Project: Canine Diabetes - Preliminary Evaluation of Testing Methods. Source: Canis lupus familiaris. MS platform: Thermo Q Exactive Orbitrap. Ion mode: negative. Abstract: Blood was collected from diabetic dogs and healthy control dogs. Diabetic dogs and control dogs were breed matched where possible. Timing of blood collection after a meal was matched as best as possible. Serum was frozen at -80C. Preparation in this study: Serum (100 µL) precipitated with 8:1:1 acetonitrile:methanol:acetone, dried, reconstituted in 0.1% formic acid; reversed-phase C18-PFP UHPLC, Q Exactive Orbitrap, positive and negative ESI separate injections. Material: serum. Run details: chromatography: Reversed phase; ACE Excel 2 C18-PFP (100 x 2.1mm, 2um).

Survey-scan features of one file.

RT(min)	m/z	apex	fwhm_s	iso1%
1.76	92.974	5.1e4	108	-
1.76	96.934	3.2e4	12	-
1.76	432.892	3.0e4	4	-
1.77	98.964	8.0e4	16	-
1.77	218.905	3.6e4	12	-
1.78	288.877	1.2e5	5	-
1.78	290.874	1.1e5	5	-
1.78	292.871	3.9e4	5	-
1.80	247.984	3.4e5	5	4
1.80	257.993	2.5e5	5	4
1.80	256.094	1.6e5	5	-
1.80	206.049	1.5e5	5	-
1.80	301.983	1.2e5	5	-
1.80	150.017	1.2e5	5	-
1.80	345.973	1.1e5	5	-
1.80	93.008	7.8e4	62	-
1.80	309.955	7.3e4	5	-
1.80	341.030	6.1e4	4	-
1.80	264.010	5.9e4	6	-
1.80	271.950	4.9e4	5	-
1.80	87.045	4.9e4	5	-
1.80	88.901	4.7e4	9	-
1.80	346.089	4.5e4	4	-
1.80	351.990	3.6e4	4	-
1.80	199.072	3.3e4	4	-
1.80	218.031	2.9e4	4	-
1.80	273.965	2.8e4	5	-
1.81	257.078	3.6e5	4	11
1.81	335.049	3.1e5	4	-
1.81	278.998	2.9e5	4	-
1.81	166.013	2.8e5	5	-
1.81	279.060	2.6e5	4	-
1.81	185.994	2.0e5	5	-
1.81	126.020	1.5e5	5	-
1.81	286.970	1.4e5	4	-
1.81	318.045	1.2e5	3	-
1.81	164.012	1.1e5	5	-
1.81	172.025	1.0e5	5	-
1.81	168.018	8.5e4	5	-
1.81	235.008	8.2e4	5	-
1.81	187.991	7.5e4	5	-
1.81	226.012	7.3e4	5	-
1.81	296.063	7.2e4	3	-
1.81	353.945	6.6e4	4	-
1.81	129.032	6.1e4	5	-
1.81	384.959	6.0e4	4	-
1.81	227.960	5.2e4	5	-
1.81	189.003	5.2e4	4	-
1.81	325.981	4.4e4	6	-
1.81	296.979	3.8e4	4	-
1.81	224.980	3.7e4	3	-
1.81	385.020	3.3e4	3	-
1.81	124.015	3.2e4	3	-
1.81	340.969	3.2e4	3	-
1.81	347.047	3.0e4	2	-
1.82	100.988	1.5e5	14	-
1.82	285.011	1.4e5	4	-
1.82	259.093	9.2e4	4	-
1.82	165.005	8.8e4	5	-
1.82	266.945	7.2e4	6	-
1.82	303.022	7.1e4	3	-
1.82	144.030	3.9e4	6	-
1.82	268.032	3.1e4	3	-
1.83	300.051	3.8e5	4	10
1.83	238.060	2.5e5	4	-
1.83	331.126	2.5e5	4	-
1.83	176.056	2.0e5	4	-
1.83	248.089	2.0e5	4	-
1.83	278.980	1.2e5	33	-
1.83	220.046	7.9e4	4	-
1.83	228.018	7.7e4	4	-
1.83	166.028	7.4e4	4	-
1.83	281.075	3.8e4	3	-
1.83	308.930	3.3e4	5	-
1.83	260.969	3.2e4	18	-
1.83	210.972	2.9e4	4	-
1.83	288.950	2.9e4	4	-
1.85	232.974	2.4e5	37	-
1.85	198.038	1.9e5	6	-
1.85	242.028	7.5e4	5	-
1.85	240.057	7.3e4	4	-
1.86	288.120	7.0e4	5	-
1.86	231.978	6.3e4	35	-
1.86	260.009	6.2e4	5	-
1.86	250.000	5.5e4	4	-
1.86	203.983	3.6e4	18	-
1.86	277.983	2.9e4	25	-
1.86	188.009	2.9e4	4	-
1.88	198.077	5.5e4	4	-
1.88	114.056	4.9e4	5	-
1.88	294.993	3.7e4	4	-
1.89	302.997	2.2e5	5	17
1.89	111.009	1.4e5	6	-
1.89	310.969	8.4e4	6	-
1.89	288.987	7.9e4	4	-
1.89	112.040	5.8e4	6	-
1.89	248.900	4.8e4	9	-
1.89	274.972	4.3e4	5	-
1.89	408.957	3.7e4	4	-
1.89	173.009	3.6e4	6	-
